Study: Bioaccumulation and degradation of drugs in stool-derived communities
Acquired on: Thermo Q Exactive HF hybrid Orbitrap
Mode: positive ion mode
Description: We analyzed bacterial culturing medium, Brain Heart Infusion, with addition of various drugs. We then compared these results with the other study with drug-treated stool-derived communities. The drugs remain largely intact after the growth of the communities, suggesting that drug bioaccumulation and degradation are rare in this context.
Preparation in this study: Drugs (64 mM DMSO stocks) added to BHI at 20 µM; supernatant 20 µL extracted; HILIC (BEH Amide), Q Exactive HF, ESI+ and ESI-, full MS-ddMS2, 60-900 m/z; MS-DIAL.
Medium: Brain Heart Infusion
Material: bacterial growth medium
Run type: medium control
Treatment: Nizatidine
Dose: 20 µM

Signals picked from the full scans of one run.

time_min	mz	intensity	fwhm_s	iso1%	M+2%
0.45	188.0932	4.2e6	2	10	-
0.45	108.0811	2.3e6	2	-	-
0.45	124.0759	1.9e6	4	-	-
0.45	133.0762	1.6e6	2	-	-
0.45	133.1055	1.1e6	14	-	-
0.45	286.1553	7.0e5	3	-	-
0.45	268.0508	6.3e5	2	-	-
0.45	203.0083	3.5e5	2	-	-
0.46	122.0967	4.2e6	3	10	-
0.46	220.1446	2.6e6	4	12	-
0.46	188.0742	1.3e6	7	-	-
0.46	140.1071	1.1e6	2	-	-
0.46	379.1067	8.6e5	4	-	-
0.46	104.0710	6.0e5	13	-	-
0.46	318.8869	5.0e5	2	-	-
0.46	106.0502	3.8e5	13	-	-
0.47	162.0663	4.6e6	6	-	-
0.47	239.9955	2.8e6	5	-	-
0.47	281.0222	2.8e6	5	12	16
0.47	128.0708	2.8e6	8	-	-
0.47	385.9259	1.8e6	3	19	13
0.47	233.1035	1.7e6	6	-	-
0.47	120.0446	1.7e6	4	-	-
0.47	61.0402	1.3e6	7	-	-
0.47	192.1021	8.8e5	9	-	-
0.47	198.1241	8.1e5	7	-	-
0.47	201.9911	7.1e5	4	-	-
0.47	427.0625	6.3e5	2	-	-
0.47	212.1007	5.7e5	3	-	-
0.47	172.9565	5.4e5	6	-	-
0.47	215.1392	4.8e5	7	-	-
0.47	158.1541	4.8e5	6	-	-
0.47	119.0899	4.8e5	14	-	-
0.47	360.0233	4.7e5	2	-	-
0.47	336.0846	4.3e5	5	-	-
0.47	367.1068	3.9e5	6	-	-
0.47	410.1712	3.7e5	3	-	-
0.48	255.0767	2.5e6	2	-	-
0.48	326.0800	1.8e6	6	-	-
0.48	147.0918	4.7e5	2	-	-
0.48	201.1236	8.0e5	2	-	-
0.48	239.0116	5.2e5	2	-	-
0.48	64.0163	4.7e5	7	-	-
0.48	276.1234	4.6e5	2	-	-
0.48	338.3420	3.9e5	7	-	-
0.49	315.1916	1.0e6	2	-	-
0.49	228.1233	9.1e5	4	-	-
0.49	230.1752	8.5e5	2	-	-
0.49	442.9838	5.7e5	2	-	-
0.49	297.0535	5.4e5	7	-	-
0.49	207.1243	4.2e5	6	-	-
0.49	147.9838	4.0e5	5	-	-
0.49	279.1254	3.6e5	6	-	-
0.50	327.1915	9.2e5	3	-	-
0.50	114.0552	4.5e6	2	-	-
0.50	301.1759	1.4e6	3	18	-
0.50	303.0430	1.0e6	3	-	-
0.50	216.1596	9.5e5	2	-	-
0.50	199.0012	8.8e5	3	-	-
0.50	156.0656	4.7e5	6	-	-
0.50	407.9468	4.5e5	3	-	-
0.50	173.9850	4.1e5	2	-	-
0.50	262.1076	3.5e5	2	-	-
0.51	197.0010	3.7e6	2	-	-
0.51	155.9744	1.3e6	3	-	-
0.51	340.2234	1.1e6	2	20	-
0.51	264.1596	6.6e5	3	-	-
0.52	86.0969	4.8e6	15	7	-
0.52	164.0707	2.8e6	7	-	-
0.52	253.1550	1.0e6	4	-	-
0.52	170.0813	6.6e5	8	-	-
0.52	163.0697	4.4e5	5	-	-
0.52	214.1437	4.0e5	3	-	-
0.52	144.1020	2.0e6	5	9	-
0.52	287.1603	7.5e5	4	-	-
0.52	384.3476	4.9e5	13	-	-
0.52	74.0606	4.4e5	7	-	-
0.52	335.1966	3.9e5	4	-	-
0.52	258.1338	3.9e5	2	-	-
0.52	444.2167	3.7e5	2	-	-
0.53	257.1862	4.4e6	3	15	-
0.53	271.2018	2.2e6	3	12	-
0.53	121.0763	1.9e6	5	-	-
0.53	231.1166	1.8e6	8	-	-
0.53	172.0969	1.2e6	5	-	-
0.53	166.0976	1.2e6	3	-	-
0.53	398.2289	1.1e6	3	-	-
0.53	291.1705	8.6e5	3	-	-
0.53	390.2390	8.2e5	3	-	-
0.53	265.1550	7.3e5	3	-	-
0.53	326.2076	7.2e5	3	-	-
0.53	226.1075	6.0e5	4	-	-
0.53	289.1758	5.4e5	3	-	-
0.53	313.1762	4.0e5	3	-	-
0.53	163.0867	3.9e5	8	-	-
0.54	356.2547	3.5e6	3	20	-
0.54	188.1282	2.2e6	2	-	-
0.54	185.1286	2.0e6	4	-	-
0.54	236.1283	2.0e6	4	13	-
0.54	111.0206	1.4e6	4	-	-
0.54	275.1391	1.4e6	4	25	-
0.54	98.0604	1.3e6	5	-	-
0.54	239.1391	1.3e6	3	-	-
0.54	310.0487	9.7e5	2	-	-
0.54	312.0642	9.1e5	2	-	-
0.54	299.1605	8.6e5	3	-	-
0.54	343.2232	7.8e5	2	-	-
0.54	212.1283	7.7e5	3	-	-
0.54	273.1447	6.6e5	3	-	-
0.54	150.0584	6.1e5	4	-	-
0.54	180.1133	5.9e5	4	-	-
0.54	200.0920	5.6e5	3	-	-
0.54	332.0849	4.7e5	3	-	-
0.54	305.1863	4.3e5	4	-	-
0.54	127.0504	3.5e5	5	-	-
0.54	169.0973	3.0e6	3	9	-
0.54	169.0609	2.1e6	2	-	-
0.54	285.1441	1.9e6	3	-	-
0.54	452.1830	1.7e6	2	-	-
0.54	230.1390	1.6e6	4	-	-
0.54	227.0115	1.4e6	2	-	-
0.54	342.2390	1.3e6	3	-	-
0.54	243.1705	1.3e6	3	-	-
0.54	171.1129	1.1e6	3	-	-
0.54	126.0915	8.5e5	8	-	-
0.54	267.1341	7.1e5	4	-	-
0.54	279.1706	6.3e5	3	-	-
0.54	475.2588	6.3e5	2	-	-
0.54	116.0822	6.0e5	2	-	-
0.54	223.1079	5.5e5	2	-	-
0.54	222.1127	5.4e5	2	-	-
0.54	360.1810	5.2e5	2	-	-
0.54	289.1578	4.7e5	3	-	-
0.54	321.1813	4.7e5	3	-	-
0.54	410.2289	4.7e5	2	-	-
0.54	229.1549	4.3e5	3	-	-
0.54	241.1185	4.0e5	3	-	-
0.54	329.2075	3.8e5	2	-	-
0.55	301.2126	2.1e6	2	-	-
0.55	152.0344	1.9e6	2	-	-
0.55	167.0816	1.9e6	3	-	-
0.55	158.1177	1.0e6	9	-	-
0.55	398.2654	9.7e5	2	-	-
0.55	406.1955	8.1e5	3	-	-
0.55	289.0790	7.4e5	6	-	-
0.55	233.9885	7.3e5	2	-	-
0.55	275.1601	6.6e5	3	-	-
0.55	211.1080	6.5e5	10	-	-
0.55	311.1601	4.4e5	4	-	-
0.55	280.1275	4.1e5	4	-	-
0.55	174.1126	4.1e5	2	-	-
0.55	76.0398	3.6e5	7	-	-
0.55	196.9568	3.4e6	3	-	-
0.55	128.5139	3.4e6	2	-	-
0.55	319.1866	3.2e6	3	-	-
0.55	217.9775	2.9e6	2	-	-
0.55	175.9828	2.3e6	5	-	-
0.55	158.0635	2.1e6	7	-	-
0.55	453.3077	1.8e6	2	-	-
0.55	112.0760	1.8e6	4	-	-
0.55	134.9564	1.6e6	4	-	-
0.55	283.1056	1.3e6	2	-	-
0.55	199.1443	1.2e6	3	-	-
0.55	194.1290	1.2e6	7	-	-
0.55	241.0272	1.2e6	2	-	-
0.55	300.2021	1.2e6	2	-	-
0.55	402.0752	1.1e6	2	-	-
0.55	198.1126	1.1e6	3	-	-
0.55	225.1236	8.2e5	5	-	-
0.55	218.9758	8.0e5	2	-	-
0.55	190.1188	7.9e5	2	-	-
0.55	239.1490	7.8e5	2	-	-
0.55	439.2917	7.2e5	1	-	-
0.55	344.2282	6.5e5	3	-	-
0.55	264.1233	5.8e5	2	-	-
0.55	238.1075	5.2e5	3	-	-
0.55	259.1390	4.7e5	2	-	-
0.55	295.1640	4.0e5	2	-	-
0.55	155.0897	3.5e5	3	-	-
0.56	287.1967	4.6e6	3	-	-
0.56	252.1233	4.6e6	4	14	-
0.56	117.0060	3.6e6	2	-	-
0.56	97.0400	2.2e6	4	-	-
0.56	180.9420	9.7e5	2	-	-
0.56	176.9510	9.7e5	2	-	-
0.56	206.1290	9.1e5	6	-	-
0.56	439.0623	8.8e5	1	-	-
0.56	185.0745	7.1e5	3	-	-
0.56	259.1657	6.9e5	2	-	-
0.57	135.4995	4.5e6	2	-	-
0.57	126.4944	3.6e6	2	-	-
0.57	147.0075	3.0e6	3	-	-
0.57	135.0556	9.1e5	3	-	-
0.57	274.1841	8.2e5	2	-	-
0.58	221.9732	2.9e6	8	-	-
0.58	223.9685	1.1e6	3	-	-
0.58	278.0147	1.1e6	1	-	-
0.58	258.9552	4.7e6	6	-	-
0.58	402.8905	2.6e6	6	-	-
0.58	324.8766	1.7e6	3	-	-
0.58	212.0919	1.7e6	5	-	-
0.58	111.0556	1.3e6	3	-	-
0.59	159.0390	3.7e6	3	-	-
0.59	297.9635	1.4e6	6	-	-
0.59	260.9561	1.3e6	3	-	-
0.60	373.0075	2.4e6	2	-	-
0.60	246.9312	2.2e6	3	-	-
0.60	145.4896	2.0e6	3	-	-
0.60	143.9903	1.7e6	4	-	-
0.60	254.9647	4.7e6	6	-	-
0.60	101.0035	4.6e6	5	-	-
0.60	62.0191	3.6e6	7	-	-
0.60	81.0038	2.5e6	5	-	-
0.60	65.9941	2.4e6	6	-	-
0.60	83.0216	1.8e6	5	-	-
0.60	292.1038	1.4e6	3	-	-
0.61	257.9632	3.6e6	4	-	-
0.61	255.9631	2.0e6	5	-	-
0.61	83.0167	2.0e6	7	-	-
0.61	308.1342	1.8e6	3	-	-
0.61	161.0269	1.4e6	5	-	-
0.61	156.4851	1.2e6	3	-	-
0.61	182.0813	1.1e6	8	-	-
0.62	62.9905	3.1e6	7	-	-
0.62	115.0742	1.4e6	4	-	-
0.62	62.0145	1.1e6	2	-	-
0.62	63.0070	2.4e6	6	-	-
0.62	81.0043	2.2e6	7	-	-
0.63	115.0505	3.6e6	3	-	-
0.63	165.5013	2.0e6	5	-	-
0.63	96.0481	1.4e6	3	-	-
0.64	453.3075	1.8e6	3	-	-
0.64	365.9031	1.3e6	6	-	-
0.65	273.9502	4.7e6	5	-	-
0.65	124.0759	4.3e6	5	-	-
0.65	305.1708	3.9e6	5	-	-
0.65	160.0970	3.3e6	3	-	-
0.65	162.0775	3.3e6	3	-	-
0.65	146.0602	3.3e6	5	-	-
0.65	181.0972	2.5e6	3	-	-
0.65	134.9564	1.5e6	5	-	-
0.66	204.1233	2.7e6	3	-	-
0.66	273.1811	2.3e6	3	-	-
0.66	174.1127	9.3e5	2	-	-
0.66	154.0864	4.1e6	9	-	-
0.66	259.1654	1.7e6	12	-	-
0.67	186.0761	1.8e6	3	-	-
0.67	339.1376	3.6e6	3	-	-
0.67	292.1036	1.1e6	5	-	-
0.67	384.3472	7.5e5	3	-	-
0.68	147.0075	1.5e6	3	-	-
0.68	336.1669	1.2e6	4	-	-
0.68	255.9630	8.4e5	3	-	-
0.68	233.0956	7.6e5	4	-	-
0.69	138.0915	3.7e6	8	-	-
0.69	108.0447	1.9e6	4	-	-
0.69	128.5140	1.8e6	6	-	-
0.69	301.1184	1.4e6	6	-	-
0.69	250.1553	8.7e5	5	-	-
0.69	209.9441	7.2e5	3	-	-
0.69	324.8767	6.8e5	2	-	-
0.69	177.1024	6.6e5	6	-	-
0.69	421.2447	1.5e6	4	-	-
0.69	220.9764	1.5e6	5	-	-
0.69	104.0710	1.4e6	9	-	-
0.69	135.0555	8.9e5	3	-	-
0.69	299.0327	6.1e5	3	-	-
0.70	236.9628	4.3e6	5	-	-
0.70	149.0711	2.9e6	5	-	-
0.70	188.0918	1.3e6	5	-	-
0.70	204.0869	1.0e6	5	-	-
0.70	277.9894	4.6e5	3	-	-
0.70	148.0605	4.1e5	11	-	-
0.71	207.1858	2.3e6	5	-	-
0.71	229.1548	2.2e6	6	-	-
0.71	117.0060	2.0e6	7	-	-
0.71	284.1971	5.7e5	7	-	-
0.71	194.0814	4.1e5	4	-	-
0.71	227.1392	4.7e6	7	15	-
0.71	111.0205	8.2e5	13	-	-
0.71	75.1003	4.4e5	3	-	-
0.71	143.9592	4.3e5	18	-	-
0.71	223.1079	3.7e5	9	-	-
0.71	179.9497	3.5e5	4	-	-
0.72	128.0708	2.5e6	5	-	-
0.72	199.9755	1.3e6	3	-	-
0.72	283.1655	5.2e5	7	-	-
0.72	278.0146	4.9e5	2	-	-
0.73	173.1286	4.3e6	7	10	-
0.73	122.0967	3.4e6	4	-	-
0.73	168.0632	2.9e6	3	-	-
0.73	201.1235	1.7e6	5	-	-
0.73	208.0971	1.4e6	4	-	-
0.73	213.1024	1.2e6	4	-	-
0.73	198.1127	1.1e6	9	-	-
0.73	263.9988	8.1e5	3	-	-
0.73	296.0332	6.7e5	2	-	-
0.73	547.2799	6.1e5	2	-	-
0.73	292.0301	6.0e5	3	-	-
0.73	288.1344	5.8e5	6	-	-
0.73	414.1323	4.5e5	2	-	-
0.73	222.9719	4.4e5	2	-	-
0.73	333.0565	4.2e5	3	-	-
0.73	210.1239	3.5e5	3	-	-
0.73	124.0872	4.4e6	5	-	-
0.73	114.0552	2.6e6	4	-	-
0.73	241.1700	1.6e6	5	-	-
0.73	370.2340	1.3e6	7	27	-
0.73	309.1559	1.2e6	4	-	-
0.73	236.0953	9.7e5	4	-	-
0.73	331.9151	9.4e5	2	-	-
0.73	223.9885	7.9e5	11	-	-
0.73	70.0657	7.6e5	10	-	-
0.73	132.0657	7.4e5	3	-	-
0.73	227.0115	7.2e5	2	-	-
0.73	301.1760	6.0e5	4	-	-
0.73	368.9028	5.9e5	2	-	-
0.73	296.0694	5.7e5	4	-	-
0.73	282.1451	5.4e5	5	-	-
0.73	529.2658	5.3e5	3	-	-
0.73	142.0864	4.5e5	4	-	-
0.73	340.2233	4.2e5	5	-	-
0.73	284.1607	3.7e5	10	-	-
0.74	237.1235	8.5e5	3	-	-
0.74	301.0483	8.2e5	4	-	-
0.74	239.1392	7.3e5	5	-	-
0.74	163.0867	5.5e5	7	-	-
0.74	280.1811	4.4e5	6	-	-
0.74	176.1183	3.7e5	2	-	-
0.75	205.1701	4.4e6	6	-	-
0.75	156.0656	4.3e6	3	8	-
0.75	174.0762	2.2e6	3	-	-
0.75	180.1579	1.7e6	7	-	-
0.75	511.2558	1.4e6	4	-	-
0.75	183.9891	1.4e6	14	-	-
0.75	342.0749	1.0e6	4	-	-
0.75	196.0580	7.9e5	2	-	-
0.75	439.1321	7.0e5	2	-	-
0.75	291.1344	6.7e5	9	-	-
0.75	680.4800	5.5e5	5	-	-
0.75	537.5357	4.5e5	3	-	-
0.75	387.2030	4.2e5	3	-	-
0.75	287.1602	3.7e5	10	-	-
0.75	266.1502	3.6e5	8	-	-
0.75	469.3028	3.5e5	5	-	-
0.75	287.8890	7.4e5	11	-	-
0.75	212.0919	6.4e5	6	-	-
0.75	270.1814	3.5e5	12	-	-
0.76	141.0740	8.1e5	7	-	-
0.76	345.0793	3.9e5	2	-	-
0.77	227.1544	3.8e6	6	20	-
0.77	291.1552	1.5e6	7	-	-
0.77	159.1129	1.5e6	6	-	-
0.77	139.9880	1.4e6	20	-	-
0.77	200.9958	9.7e5	14	-	-
0.77	317.0303	8.4e5	5	-	-
0.77	247.1077	8.1e5	4	-	-
0.77	296.1354	7.7e5	6	-	-
0.77	97.0401	5.7e5	7	-	-
0.77	358.0569	5.7e5	5	-	-
0.77	376.0592	3.7e5	4	-	-
0.77	167.1543	3.6e5	10	-	-
0.77	299.1605	3.5e5	6	-	-
0.77	158.0813	2.4e6	5	-	-
0.77	328.9156	1.3e6	8	-	-
0.77	359.2656	7.0e5	5	-	-
0.77	252.1232	6.8e5	8	-	-
0.77	206.1734	6.1e5	6	-	-
0.77	110.5220	4.7e5	12	-	-
0.77	111.0556	4.5e5	7	-	-
0.78	98.5124	2.9e6	20	-	-
0.78	60.0450	2.6e6	8	-	-
0.78	159.9693	1.9e6	15	-	-
0.78	180.1020	1.3e6	4	-	-
0.78	130.1592	6.4e5	8	-	-
0.78	269.1133	5.0e5	4	-	-
0.78	335.0326	4.9e5	6	-	-
0.78	214.1071	4.8e5	18	-	-
0.78	305.8995	3.8e5	7	-	-
0.78	227.9955	3.7e5	2	-	-
0.79	176.0918	2.2e6	3	-	-
0.79	97.9691	1.0e6	16	-	-
0.79	235.1078	7.0e5	5	-	-
0.79	202.1076	4.2e5	7	-	-
0.79	198.0741	4.0e5	3	-	-
0.79	473.1164	3.6e5	5	-	-
0.80	197.0922	1.8e6	3	10	-
0.80	336.1896	1.4e6	5	-	-
0.80	280.0433	9.4e5	3	-	-
0.80	261.1447	8.9e5	8	-	-
0.80	171.1129	4.6e5	5	-	-
0.80	169.9774	4.2e5	9	-	-
0.80	236.0530	4.0e5	4	-	-
0.80	109.0227	3.8e5	11	-	-
0.80	123.0967	3.7e5	5	-	-
0.80	80.0250	4.8e6	2	-	-
0.80	110.0203	4.4e6	23	-	-
0.80	88.1125	4.1e6	11	-	-
0.80	185.0970	4.1e6	4	12	-
0.80	86.0969	4.0e6	3	-	-
